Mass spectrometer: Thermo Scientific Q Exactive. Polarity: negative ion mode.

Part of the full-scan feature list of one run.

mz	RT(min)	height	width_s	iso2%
114.936	2.99	2.1e5	20	-
162.056	2.99	1.7e5	8	-
146.908	2.99	1.5e5	27	-
144.045	2.99	1.2e5	12	-
253.031	2.99	6.8e4	28	-
118.993	2.99	3.5e4	55	-
161.036	2.99	2.9e4	13	-
177.077	3.00	9.3e4	19	-
236.971	3.00	6.7e4	33	-
124.984	3.00	4.2e4	21	-
113.989	3.00	4.2e4	93	-
123.858	3.00	3.5e4	35	-
72.009	3.00	3.3e4	99	-
153.017	3.00	3.2e4	49	-
156.060	3.00	2.9e4	27	-
143.991	3.01	1.2e5	19	-
165.056	3.01	7.4e4	12	-
121.073	3.01	4.1e4	20	-
193.108	3.01	3.5e4	36	-
151.026	3.02	9.9e4	7	-
136.040	3.02	6.4e4	131	-
239.060	3.02	5.3e4	139	-
101.981	3.02	3.1e4	17	-
234.976	3.03	1.7e5	33	-
204.970	3.03	8.1e4	18	-
286.974	3.03	3.3e4	18	-
78.919	3.03	2.9e4	24	-
141.071	3.04	2.6e5	6	-
130.135	3.04	1.4e5	7	-
83.049	3.04	5.9e4	18	-
229.144	3.04	3.8e4	11	-
270.942	3.04	3.2e4	14	-
181.009	3.05	9.8e4	21	-
162.960	3.05	5.4e4	11	-
131.054	3.05	3.7e4	9	-
401.097	3.05	3.0e4	7	-
161.065	3.06	4.6e4	12	-
79.957	3.09	1.5e5	4	-
74.024	3.09	8.2e4	40	-
143.915	3.09	7.7e4	29	-
123.989	3.10	7.2e4	15	-
295.050	3.10	4.6e4	11	-
341.076	3.10	4.1e4	11	-
180.981	3.10	3.7e4	11	-
288.013	3.10	3.4e4	5	-
189.858	3.10	3.0e4	4	-
72.993	3.11	5.7e4	84	-
187.861	3.11	3.8e4	8	-
215.129	3.11	3.7e4	14	-
269.964	3.11	3.3e4	5	-
99.020	3.11	2.9e4	35	-
322.069	3.12	1.1e5	8	-
130.040	3.12	3.3e5	4	-
137.024	3.12	1.3e5	180	-
141.071	3.12	1.2e5	4	-
137.036	3.12	9.1e4	39	-
141.030	3.12	3.0e4	31	-
112.015	3.12	2.8e4	7	-
116.035	3.13	2.2e5	15	-
177.040	3.13	4.3e4	34	-
185.045	3.13	4.1e4	46	-
215.103	3.13	4.0e4	9	-
216.099	3.14	2.4e5	5	-
171.066	3.14	2.3e5	11	-
384.088	3.14	1.8e5	8	-
259.073	3.14	1.5e5	12	-
319.094	3.14	1.3e5	12	-
250.068	3.14	1.1e5	5	-
238.088	3.14	6.3e4	8	-
149.045	3.14	6.0e4	8	-
102.020	3.14	5.7e4	32	-
181.029	3.14	5.6e4	8	-
179.035	3.14	5.0e4	8	-
231.124	3.14	4.6e4	29	-
196.073	3.14	4.2e4	9	-
497.172	3.14	4.2e4	7	-
215.067	3.14	3.6e4	6	-
163.061	3.14	3.5e4	14	-
156.030	3.14	3.4e4	5	-
169.062	3.14	2.8e4	4	-
99.006	3.15	3.3e5	15	-
271.004	3.15	2.9e5	8	-
231.098	3.15	2.3e5	5	-
362.106	3.15	2.3e5	5	-
305.045	3.15	1.9e5	5	-
125.007	3.15	1.6e5	7	-
184.958	3.15	1.2e5	5	-
105.019	3.15	1.2e5	7	-
350.109	3.15	1.1e5	7	-
173.057	3.15	1.1e5	6	-
337.044	3.15	1.1e5	6	-
200.020	3.15	9.8e4	5	-
217.108	3.15	9.7e4	17	-
527.133	3.15	8.7e4	5	-
217.072	3.15	8.0e4	9	-
144.030	3.15	7.1e4	11	-
213.077	3.15	7.0e4	92	-
238.091	3.15	6.7e4	5	-
199.038	3.15	6.2e4	5	-
215.056	3.15	6.1e4	8	-
173.093	3.15	5.6e4	4	-
179.056	3.15	5.5e4	10	-
299.092	3.15	5.5e4	5	-
247.119	3.15	4.9e4	45	-
360.071	3.15	4.7e4	8	-
168.981	3.15	4.7e4	5	-
172.025	3.15	4.5e4	5	-
279.094	3.15	4.4e4	5	-
182.997	3.15	4.3e4	6	-
475.190	3.15	3.8e4	4	-
157.014	3.15	3.7e4	6	-
257.103	3.15	3.7e4	43	-
125.072	3.15	3.7e4	2	-
349.080	3.15	3.5e4	8	-
531.084	3.15	3.5e4	6	-
425.171	3.15	3.1e4	2	-
135.030	3.16	2.5e5	7	-
249.022	3.16	1.9e5	5	-
96.960	3.16	1.9e5	7	-
154.966	3.16	1.7e5	5	-
252.055	3.16	1.5e5	5	-
221.067	3.16	1.2e5	5	-
127.077	3.16	1.1e5	8	-
112.041	3.16	1.0e5	179	-
181.014	3.16	1.0e5	8	-
201.113	3.16	8.7e4	14	-
201.040	3.16	7.7e4	7	-
207.956	3.16	6.4e4	4	-
229.108	3.16	5.9e4	9	-
278.070	3.16	5.6e4	4	-
142.996	3.16	5.4e4	15	-
273.098	3.16	5.0e4	9	-
125.097	3.16	4.9e4	34	-
229.072	3.16	4.7e4	7	-
230.103	3.16	4.6e4	10	-
164.000	3.16	4.3e4	11	-
111.947	3.16	4.1e4	9	-
199.969	3.16	4.0e4	5	-
133.014	3.16	3.8e4	43	-
127.051	3.16	3.8e4	17	-
158.020	3.16	3.7e4	4	-
139.051	3.16	3.6e4	18	-
250.039	3.16	3.4e4	3	-
132.030	3.16	3.3e4	7	-
71.013	3.17	2.5e5	7	-
122.976	3.17	1.8e5	9	-
157.050	3.17	1.4e5	55	-
231.087	3.17	1.4e5	18	-
233.103	3.17	1.1e5	43	-
125.004	3.17	8.4e4	7	-
106.981	3.17	6.2e4	7	-
145.062	3.17	5.5e4	9	-
249.098	3.17	5.4e4	7	-
261.098	3.17	5.1e4	9	-
235.082	3.17	4.9e4	6	-
199.061	3.17	4.7e4	9	-
200.986	3.17	3.6e4	5	-
170.046	3.17	3.6e4	8	-
96.009	3.17	3.2e4	37	-
126.020	3.17	3.0e4	13	-
243.087	3.17	2.9e4	5	-
219.087	3.18	2.0e5	7	-
106.041	3.18	1.9e5	5	-
173.045	3.18	1.7e5	36	-
203.092	3.18	1.2e5	11	-
93.035	3.18	9.8e4	140	-
263.113	3.18	8.9e4	7	-
147.030	3.18	5.8e4	11	-
86.025	3.18	5.3e4	37	-
96.977	3.18	3.7e4	8	-
135.895	3.18	3.6e4	12	-
130.104	3.18	3.4e4	5	-
125.024	3.18	3.1e4	23	-
194.997	3.18	2.9e4	7	-
187.061	3.19	2.7e5	12	-
238.039	3.19	1.6e5	6	-
124.991	3.19	5.9e4	7	-
191.020	3.19	5.8e4	20	-
247.082	3.19	5.2e4	14	-
188.101	3.19	5.0e4	6	-
319.140	3.19	4.6e4	7	-
76.970	3.19	4.5e4	16	-
95.980	3.19	4.0e4	42	-
259.082	3.19	3.5e4	5	-
80.965	3.19	2.9e4	10	-
121.972	3.20	5.0e4	11	-
118.005	3.20	3.6e4	108	-
111.082	3.20	3.2e4	10	-
265.083	3.21	1.6e5	7	-
136.892	3.21	1.3e5	8	-
143.035	3.21	9.7e4	26	-
203.056	3.21	8.1e4	12	-
138.971	3.21	7.3e4	11	-
191.056	3.21	5.6e4	31	-
145.070	3.21	5.3e4	16	-
124.040	3.21	3.2e4	33	-
199.097	3.22	1.6e5	181	-
123.964	3.22	8.8e4	11	-
152.035	3.22	5.0e4	180	-
260.122	3.22	3.3e4	32	-
